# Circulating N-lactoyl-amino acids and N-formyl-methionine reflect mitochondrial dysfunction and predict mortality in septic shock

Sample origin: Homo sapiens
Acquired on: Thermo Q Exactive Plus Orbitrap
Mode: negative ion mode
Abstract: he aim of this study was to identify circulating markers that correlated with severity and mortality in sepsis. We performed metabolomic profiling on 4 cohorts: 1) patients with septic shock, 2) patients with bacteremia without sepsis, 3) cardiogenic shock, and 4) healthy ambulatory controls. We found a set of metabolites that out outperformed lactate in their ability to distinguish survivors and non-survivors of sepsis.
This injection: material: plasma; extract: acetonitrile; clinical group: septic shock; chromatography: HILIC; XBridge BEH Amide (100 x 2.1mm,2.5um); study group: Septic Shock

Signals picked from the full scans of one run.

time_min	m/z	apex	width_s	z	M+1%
2.56	185.046	1.2e5	15	-	-
2.56	321.207	9.7e4	10	-	-
2.56	325.050	8.3e4	19	-	-
2.56	169.051	8.2e4	15	-	-
2.56	180.067	8.2e4	11	-	-
2.56	168.067	7.9e4	14	-	-
2.56	287.088	7.6e4	9	-	-
2.56	314.928	7.5e4	5	-	-
2.56	186.077	7.4e4	15	-	-
2.56	259.028	7.2e4	14	-	-
2.56	194.028	7.1e4	12	-	-
2.56	79.957	6.9e4	16	-	-
2.56	160.106	6.8e4	7	-	-
2.56	125.061	6.8e4	17	-	-
2.56	278.041	6.5e4	11	-	-
2.56	229.145	5.0e4	9	-	-
2.56	96.985	4.7e4	5	-	-
2.56	138.056	4.4e4	19	-	-
2.56	395.208	4.1e4	12	-	-
2.58	76.970	7.6e5	11	-	-
2.58	103.015	7.2e5	7	-	-
2.58	471.242	5.8e5	10	1	29
2.58	196.994	5.3e5	11	-	-
2.58	218.031	5.3e5	16	-	-
2.58	283.264	5.0e5	11	1	21
2.58	154.947	4.1e5	11	-	-
2.58	121.066	3.5e5	9	-	-
2.58	498.063	3.1e5	12	1	22
2.58	139.007	2.9e5	15	-	-
2.58	95.980	2.8e5	12	-	-
2.58	315.136	2.7e5	10	2	34
2.58	88.004	2.4e5	11	-	-
2.58	265.108	2.1e5	11	-	-
2.58	143.071	2.1e5	12	-	-
2.58	181.087	2.1e5	11	-	-
2.58	232.925	1.9e5	7	-	-
2.58	127.076	1.6e5	14	-	-
2.58	247.045	1.5e5	9	-	-
2.58	149.082	1.4e5	9	-	-
2.58	106.059	1.3e5	14	-	-
2.58	235.117	1.3e5	7	-	-
2.58	254.961	1.2e5	10	-	-
2.58	187.098	1.1e5	17	-	-
2.58	261.044	1.1e5	10	-	-
2.58	275.104	1.1e5	12	-	-
2.58	246.981	1.0e5	12	-	-
2.58	200.986	9.9e4	12	-	-
2.58	199.007	9.9e4	16	-	-
2.58	114.934	9.4e4	20	-	-
2.58	215.092	9.0e4	14	-	-
2.58	319.140	8.5e4	10	-	-
2.58	123.045	8.5e4	17	-	-
2.58	120.017	8.4e4	11	-	-
2.58	279.135	8.0e4	16	-	-
2.58	112.040	7.8e4	15	-	-
2.58	223.020	7.5e4	10	-	-
2.58	227.016	7.2e4	10	-	-
2.58	241.108	7.1e4	20	-	-
2.58	144.067	7.0e4	34	-	-
2.58	214.009	7.0e4	14	-	-
2.58	187.055	6.7e4	14	-	-
2.58	193.050	6.1e4	10	-	-
2.58	269.140	6.0e4	10	-	-
2.58	220.945	5.9e4	19	-	-
2.58	167.108	5.9e4	12	-	-
2.58	341.124	5.7e4	9	-	-
2.58	493.281	5.6e4	17	-	-
2.58	353.114	5.5e4	5	-	-
2.58	317.114	5.4e4	5	-	-
2.58	193.035	5.3e4	15	-	-
2.58	122.025	5.3e4	34	-	-
2.58	77.970	5.2e4	7	-	-
2.58	391.177	5.0e4	10	-	-
2.58	109.029	4.9e4	19	-	-
2.58	241.217	4.2e4	19	-	-
2.60	192.067	7.5e5	12	1	11
2.60	230.013	7.0e5	6	-	-
2.60	446.291	6.9e5	12	1	28
2.60	202.109	5.9e5	12	1	14
2.60	209.046	5.3e5	12	1	11
2.60	289.617	5.3e5	10	2	31
2.60	127.999	4.2e5	16	-	-
2.60	176.984	3.0e5	12	-	-
2.60	225.077	2.8e5	12	-	-
2.60	87.012	2.7e5	11	-	-
2.60	203.129	2.3e5	12	-	-
2.60	389.091	2.3e5	11	-	-
2.60	189.113	2.1e5	12	-	-
2.60	174.955	2.0e5	10	-	-
2.60	159.066	1.9e5	16	-	-
2.60	263.150	1.8e5	9	-	-
2.60	253.108	1.7e5	9	-	-
2.60	158.950	1.5e5	11	-	-
2.60	154.051	1.5e5	14	-	-
2.60	315.042	1.5e5	26	-	-
2.60	138.020	1.4e5	12	-	-
2.60	201.113	1.4e5	15	-	-
2.60	108.022	1.4e5	17	-	-
2.60	99.045	1.3e5	16	-	-
2.60	115.944	1.3e5	9	-	-
2.60	499.291	1.2e5	10	-	-
2.60	172.098	1.2e5	14	-	-
2.60	86.999	1.0e5	7	-	-
2.60	185.082	1.0e5	14	-	-
2.60	161.082	1.0e5	19	-	-
2.60	401.245	9.7e4	12	-	-
2.60	197.093	9.6e4	14	-	-
2.60	100.988	9.6e4	15	-	-
2.60	125.024	9.5e4	24	-	-
2.60	283.191	9.4e4	14	-	-
2.60	102.020	9.4e4	15	-	-
2.60	141.056	9.1e4	12	-	-
2.60	169.087	8.8e4	14	-	-
2.60	473.145	8.6e4	12	-	-
2.60	198.966	8.0e4	14	-	-
2.60	227.129	7.9e4	11	-	-
2.60	162.023	7.9e4	14	-	-
2.60	285.207	7.8e4	14	-	-
2.60	156.001	7.7e4	14	-	-
2.60	213.078	7.5e4	24	-	-
2.60	161.056	7.4e4	14	-	-
2.60	163.040	7.3e4	12	-	-
2.60	148.044	7.2e4	7	-	-
2.60	112.999	6.9e4	12	-	-
2.60	266.013	6.5e4	11	-	-
2.60	179.071	6.4e4	11	-	-
2.60	497.275	6.4e4	10	-	-
2.60	507.223	6.4e4	14	-	-
2.60	190.051	6.3e4	9	-	-
2.60	552.292	6.1e4	16	-	-
2.60	197.994	5.6e4	10	-	-
2.60	296.617	5.6e4	10	-	-
2.60	211.061	5.2e4	11	-	-
2.60	144.996	5.2e4	12	-	-
2.60	158.046	5.2e4	14	-	-
2.60	241.085	4.8e4	7	-	-
2.60	172.062	4.7e4	16	-	-
2.60	291.172	4.5e4	11	-	-
2.60	241.119	4.3e4	11	-	-
2.60	221.030	4.2e4	10	-	-
2.60	297.207	4.1e4	12	-	-
2.60	156.999	4.0e4	14	-	-
2.60	94.030	4.0e4	11	-	-
2.62	143.035	5.9e5	15	1	8
2.62	505.033	4.5e5	19	1	21
2.62	112.004	2.8e5	12	-	-
2.62	170.082	2.8e5	11	-	-
2.62	117.929	2.3e5	17	-	-
2.62	203.093	2.3e5	15	-	-
2.62	530.310	1.9e5	14	1	32
2.62	208.061	1.9e5	15	-	-
2.62	166.051	1.7e5	14	-	-
2.62	187.061	1.6e5	16	-	-
2.62	180.034	1.5e5	11	-	-
2.62	511.218	1.5e5	15	1	36
2.62	173.082	1.4e5	16	-	-
2.62	175.025	1.2e5	15	-	-
2.62	214.145	1.2e5	11	-	-
2.62	183.061	9.3e4	15	-	-
2.62	154.062	9.2e4	17	-	-
2.62	166.984	9.1e4	17	-	-
2.62	208.007	9.0e4	15	-	-
2.62	323.019	8.8e4	16	-	-
2.62	100.986	8.6e4	22	-	-
2.62	164.035	8.5e4	15	-	-
2.62	289.002	8.4e4	21	-	-
2.62	114.028	8.0e4	20	-	-
2.62	265.144	7.9e4	11	-	-
2.62	188.939	7.4e4	22	-	-
2.62	527.013	7.3e4	6	-	-
2.62	199.061	6.5e4	17	-	-
2.62	447.130	6.2e4	16	-	-
2.62	317.124	5.9e4	9	-	-
2.62	159.009	5.1e4	11	-	-
2.62	150.092	5.1e4	7	-	-
2.62	204.913	5.0e4	21	-	-
2.62	309.207	4.8e4	17	-	-
2.62	99.926	4.5e4	22	-	-
2.64	170.997	5.5e5	15	-	-
2.64	118.041	3.9e5	15	-	-
2.64	131.035	3.8e5	16	-	-
2.64	165.092	3.4e5	23	-	-
2.64	122.976	2.7e5	30	-	-
2.64	92.023	2.6e5	10	-	-
2.64	90.023	2.2e5	5	-	-
2.64	171.066	1.8e5	16	-	-
2.64	204.971	1.6e5	14	-	-
2.64	216.033	1.5e5	14	-	-
2.64	137.024	1.4e5	10	-	-
2.64	239.023	1.3e5	6	-	-
2.64	182.032	1.2e5	12	-	-
2.64	428.125	1.2e5	7	-	-
2.64	90.047	1.1e5	6	-	-
2.64	134.973	1.1e5	15	-	-
2.64	164.978	9.4e4	16	-	-
2.64	245.093	9.1e4	10	-	-
2.64	204.051	7.7e4	20	-	-
2.64	439.161	6.4e4	17	-	-
2.64	132.868	4.9e4	27	-	-
2.64	183.066	4.9e4	12	-	-
